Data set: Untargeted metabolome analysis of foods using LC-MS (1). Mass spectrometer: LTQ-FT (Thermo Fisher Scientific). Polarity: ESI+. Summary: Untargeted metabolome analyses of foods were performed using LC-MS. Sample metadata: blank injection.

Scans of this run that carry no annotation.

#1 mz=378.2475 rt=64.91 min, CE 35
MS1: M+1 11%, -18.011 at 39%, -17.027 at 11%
360.179(100), 361.081(52), 343.181(43), 150.967(17), 209.166(17), 141.020(16), 359.332(13), 168.875(11), 289.298(11), 149.009(10), 123.050(10), 184.884(10), 154.065(9), 217.056(9), 206.812(8), 171.219(8), 272.261(7), 166.872(7), 157.040(6), 198.970(6), 193.130(6), 316.986(6), 147.028(6), 226.882(6), 229.083(6), 265.230(6), 165.040(5), 191.061(5), 213.066(5), 329.378(5), 313.025(5), 135.011(5), 310.226(5), 364.067(5), 263.187(4), 332.005(4).

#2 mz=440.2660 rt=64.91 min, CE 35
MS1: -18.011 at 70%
422.148(100), 146.819(57), 423.253(48), 404.982(46), 357.045(43), 352.403(38), 326.957(34), 360.284(27), 353.341(25), 418.484(22), 196.974(21), 237.178(21), 351.409(19), 297.796(18), 404.057(16), 366.202(16), 303.985(14), 381.218(13), 411.812(13), 390.799(13), 384.254(12), 401.810(9), 181.817(7), 305.007(6), 389.004(5).

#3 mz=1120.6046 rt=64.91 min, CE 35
1102.952(100), 1045.501(61), 370.875(39), 990.037(28), 1105.138(26), 879.720(19), 858.635(7), 485.161(6).

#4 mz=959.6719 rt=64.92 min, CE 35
951.311(100), 854.579(96), 415.317(75), 803.174(72), 762.266(64), 923.194(49), 902.929(46), 814.397(35), 940.995(34), 887.448(32), 420.763(13).

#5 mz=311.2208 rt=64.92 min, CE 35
293.196(100), 275.334(16), 270.081(7), 246.216(7), 197.224(4), 229.218(4), 281.207(3), 210.982(3), 267.296(3), 172.930(3), 265.196(3), 94.971(2), 225.102(2).

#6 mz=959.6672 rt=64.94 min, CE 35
739.701(100), 681.190(65), 407.364(62), 606.740(44), 923.767(36), 945.086(28), 737.469(23).

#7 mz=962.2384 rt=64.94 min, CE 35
941.635(100), 735.475(42), 310.059(30), 943.964(25).

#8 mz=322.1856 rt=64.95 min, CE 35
281.275(100), 285.982(82), 110.980(81), 305.372(59), 303.760(42), 298.693(38), 276.265(37), 230.255(17), 286.984(15).

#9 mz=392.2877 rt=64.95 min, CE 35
149.030(100), 374.352(46), 279.021(30), 167.030(28), 279.965(24), 150.140(19), 383.812(16), 360.877(15), 357.877(15), 207.181(14), 375.115(14), 239.089(14), 343.226(13), 168.132(13), 168.940(12), 231.245(12), 351.310(11), 251.195(10), 165.093(8), 357.180(8), 328.308(7), 356.278(7), 303.196(6), 151.150(5), 261.209(5), 112.976(5), 325.032(5), 329.088(5), 339.174(5), 276.268(4), 159.073(4), 139.127(4), 184.799(4), 145.107(4), 302.133(4), 341.270(3).

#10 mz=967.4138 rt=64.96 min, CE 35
949.022(100), 897.790(79), 921.331(44), 896.920(26), 639.394(20), 668.251(13), 902.537(13), 878.297(9), 899.943(6).

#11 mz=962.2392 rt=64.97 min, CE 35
792.103(100), 673.424(48).

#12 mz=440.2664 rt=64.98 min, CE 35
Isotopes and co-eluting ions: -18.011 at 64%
422.307(100), 321.354(70), 353.105(61), 399.195(55), 431.209(42), 405.142(37), 421.512(34), 293.286(28), 366.105(25), 222.830(23), 423.401(21), 288.889(20), 398.368(19), 397.288(19), 187.195(18), 279.153(18), 229.085(17), 284.167(16), 407.699(14), 404.288(14), 225.255(13), 309.182(13), 394.394(12), 200.876(11), 202.927(11), 357.271(11), 267.323(11), 386.812(11), 391.475(10), 265.236(9), 311.352(8), 346.982(7), 266.140(7), 205.087(7), 175.083(6), 216.029(6).

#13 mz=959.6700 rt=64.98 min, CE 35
295.261(100), 685.326(96), 469.429(78), 917.299(56), 954.344(32), 839.902(28), 912.577(26), 935.654(20), 941.817(18).

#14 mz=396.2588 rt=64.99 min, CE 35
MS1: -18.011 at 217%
378.267(100), 364.970(49), 176.053(29), 360.876(23), 294.830(12), 379.127(9).

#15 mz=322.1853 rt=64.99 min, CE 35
304.038(100), 262.265(48), 266.226(32), 176.982(26), 304.973(19), 204.944(9), 156.819(9), 313.076(9), 184.782(9), 278.894(8), 281.055(7), 245.913(7), 167.214(7), 97.038(5), 224.225(4), 108.874(4).

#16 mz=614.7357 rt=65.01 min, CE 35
185.051(100), 587.177(50), 484.834(25), 307.349(21), 522.116(20), 397.372(18), 579.456(15), 549.154(15), 596.610(14), 321.826(9), 595.889(9), 408.345(8), 539.351(8), 493.690(7), 577.641(7), 398.089(4).

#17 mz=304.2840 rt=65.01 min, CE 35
121.977(100), 287.134(70), 286.358(37), 268.860(28), 187.062(18), 273.129(12), 262.978(11), 169.047(10), 248.273(6), 195.013(6), 183.133(6), 193.043(6), 205.885(5), 153.178(4), 121.136(4), 181.047(3), 112.984(3), 283.312(3), 173.081(3), 248.914(3), 280.947(2).

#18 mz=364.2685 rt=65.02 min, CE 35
346.426(100), 328.807(52), 322.927(36), 315.209(33), 347.194(31), 320.874(21), 354.770(19), 195.088(18), 154.812(16), 332.846(14), 127.050(11), 275.985(11), 277.142(9), 180.881(8), 227.975(8), 157.157(7), 237.049(6), 336.781(6), 138.041(4), 327.122(4), 159.010(3), 121.052(3), 251.166(3), 242.963(3).

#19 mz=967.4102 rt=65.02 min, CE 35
876.262(100), 954.270(49), 905.448(19).

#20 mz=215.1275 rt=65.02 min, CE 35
197.036(100), 120.898(36), 198.084(30), 179.891(28), 123.020(23), 181.030(22), 137.047(22), 154.851(14), 156.993(12), 109.091(10), 82.945(6), 159.083(5), 138.987(5), 171.091(4), 179.149(4), 80.930(2), 117.088(2), 131.967(2).

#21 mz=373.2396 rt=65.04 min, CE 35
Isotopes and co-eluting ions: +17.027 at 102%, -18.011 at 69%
355.309(100), 370.183(25), 357.174(11), 175.110(10), 337.316(9), 320.724(9), 215.022(8), 332.158(8), 299.305(6), 356.043(6), 117.060(5), 123.082(5), 317.286(5), 220.907(3), 265.141(3), 281.100(3), 278.977(2).

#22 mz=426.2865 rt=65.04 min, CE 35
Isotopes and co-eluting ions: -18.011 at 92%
408.111(100), 342.699(65), 352.222(58), 390.886(51), 295.219(48), 339.286(44), 409.227(41), 299.158(32), 381.334(25), 278.180(14), 333.217(8).

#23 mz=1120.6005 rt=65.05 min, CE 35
1054.377(100).

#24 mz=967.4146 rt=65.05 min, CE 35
899.349(100), 843.655(70).

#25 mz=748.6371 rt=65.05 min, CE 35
691.123(100), 689.327(99), 664.798(97), 634.425(91), 719.196(79), 688.159(73), 730.466(68), 559.060(65), 485.538(51), 712.047(40), 477.267(36), 716.971(35), 731.715(33), 673.798(31), 713.458(24), 456.275(16), 434.145(15), 495.551(15), 732.956(11), 557.303(10).

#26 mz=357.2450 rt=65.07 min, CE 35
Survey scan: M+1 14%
339.184(100), 321.282(10), 283.258(3).

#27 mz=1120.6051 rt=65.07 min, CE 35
990.038(100).

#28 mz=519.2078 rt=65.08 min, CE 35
501.049(100), 433.332(65), 461.511(38), 413.832(38), 453.080(38), 486.513(28), 271.095(27), 465.312(22), 474.997(19), 502.596(18), 425.192(14), 289.242(11), 398.969(10), 492.551(10), 403.305(8), 483.209(8), 491.002(6), 501.835(3).

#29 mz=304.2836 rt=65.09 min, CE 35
122.127(100), 287.361(21), 126.127(11), 273.071(10), 211.186(8), 177.175(8), 263.049(7), 215.229(6), 268.997(5), 163.203(5), 183.132(4), 228.995(4), 225.272(4), 226.115(4), 251.105(4), 141.038(4), 135.064(3), 187.090(3), 222.872(2), 272.303(2).

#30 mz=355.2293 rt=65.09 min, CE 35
337.307(100), 313.781(78), 319.209(19), 297.257(10), 261.225(4), 185.154(4), 281.025(3), 204.831(3), 338.319(2), 324.307(2), 296.276(2), 277.028(2).

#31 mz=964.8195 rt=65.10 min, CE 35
865.888(100).

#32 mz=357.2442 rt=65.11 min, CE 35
339.290(100), 321.239(10), 315.095(3).

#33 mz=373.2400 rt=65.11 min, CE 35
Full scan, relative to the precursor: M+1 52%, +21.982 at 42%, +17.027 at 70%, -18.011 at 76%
355.322(100), 281.107(22), 332.135(16), 324.280(16), 327.228(12), 265.158(11), 273.278(10), 270.975(10), 303.021(10), 354.712(9), 318.858(8), 173.037(6), 339.094(5), 285.209(4), 282.840(4), 291.217(4), 155.001(4), 300.918(4), 241.051(3), 151.176(3), 329.747(3), 251.155(3), 254.125(2), 206.108(2), 186.901(2), 278.120(2).

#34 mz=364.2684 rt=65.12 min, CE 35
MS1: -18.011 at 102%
346.087(100), 328.854(63), 346.992(32), 343.951(18), 241.254(13), 155.032(13), 265.043(13), 128.914(11), 177.134(10), 144.999(9), 322.998(9), 269.093(8), 205.246(7), 278.174(7), 147.093(6), 157.141(5), 315.007(5), 279.106(4), 333.046(4), 109.012(4), 227.182(4), 237.157(4), 289.099(3), 217.241(3), 135.037(3), 168.939(3), 308.263(3), 294.197(2), 143.006(2), 305.153(2), 349.194(2).

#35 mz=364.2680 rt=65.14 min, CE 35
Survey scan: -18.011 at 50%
346.108(100), 347.048(68), 328.959(44), 163.135(19), 173.081(17), 318.361(16), 112.877(13), 295.120(13), 321.139(13), 307.171(12), 264.224(11), 327.916(11), 181.162(10), 179.174(9), 293.080(9), 203.043(8), 286.732(8), 335.380(8), 319.066(7), 297.794(6), 323.211(6), 126.995(6), 222.837(5), 227.002(5), 141.130(5), 118.912(5), 340.933(4), 304.747(4), 161.096(4), 204.880(4), 241.082(4), 175.161(3), 176.964(2).

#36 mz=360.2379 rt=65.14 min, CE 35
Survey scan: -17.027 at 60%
342.927(100), 341.919(98), 324.888(76), 269.145(29), 194.882(27), 315.189(23), 207.147(19), 289.116(16), 289.763(15), 314.024(10), 271.056(10), 228.902(10), 236.854(10), 307.082(9), 318.997(8), 215.060(7), 213.157(5).

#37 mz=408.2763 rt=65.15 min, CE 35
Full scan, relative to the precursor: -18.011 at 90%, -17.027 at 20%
391.278(100), 390.284(77), 337.123(28), 355.221(24), 377.161(21), 255.291(14), 404.202(14), 269.152(13), 179.995(11), 341.418(10), 159.025(10), 367.187(10), 123.001(9), 377.994(9), 364.441(9), 359.336(9), 373.092(8), 172.960(8), 151.154(8), 184.936(6), 236.011(6), 299.063(6), 125.084(5), 171.111(5), 271.112(5), 325.130(4), 336.143(4), 196.896(4), 171.852(3), 275.696(3), 213.078(3), 174.965(3), 372.293(3), 350.435(3), 278.062(3), 203.922(3).

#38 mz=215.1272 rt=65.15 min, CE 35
196.953(100), 123.025(42), 97.042(24), 198.036(19), 155.026(17), 180.055(14), 181.051(13), 137.054(11), 98.919(7), 121.063(6), 116.921(5), 179.191(5), 134.889(5), 145.107(4), 173.812(4).

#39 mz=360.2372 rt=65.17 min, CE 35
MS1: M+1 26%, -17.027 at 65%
342.871(100), 289.223(89), 341.993(75), 325.134(34), 253.268(33), 213.066(32), 355.222(27), 307.332(23), 275.194(21), 279.068(18), 314.874(15), 323.658(14), 268.917(13), 255.217(12), 300.104(12), 141.134(11), 135.172(10), 257.175(7), 162.943(7), 272.163(7), 196.918(7), 173.004(6), 138.998(5), 193.139(5), 207.157(4), 282.728(4).

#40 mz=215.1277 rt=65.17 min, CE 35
197.066(100), 96.984(25), 123.121(20), 197.976(7), 124.969(5), 187.024(4), 110.042(4), 94.990(3), 115.010(3), 155.134(3), 137.130(2).
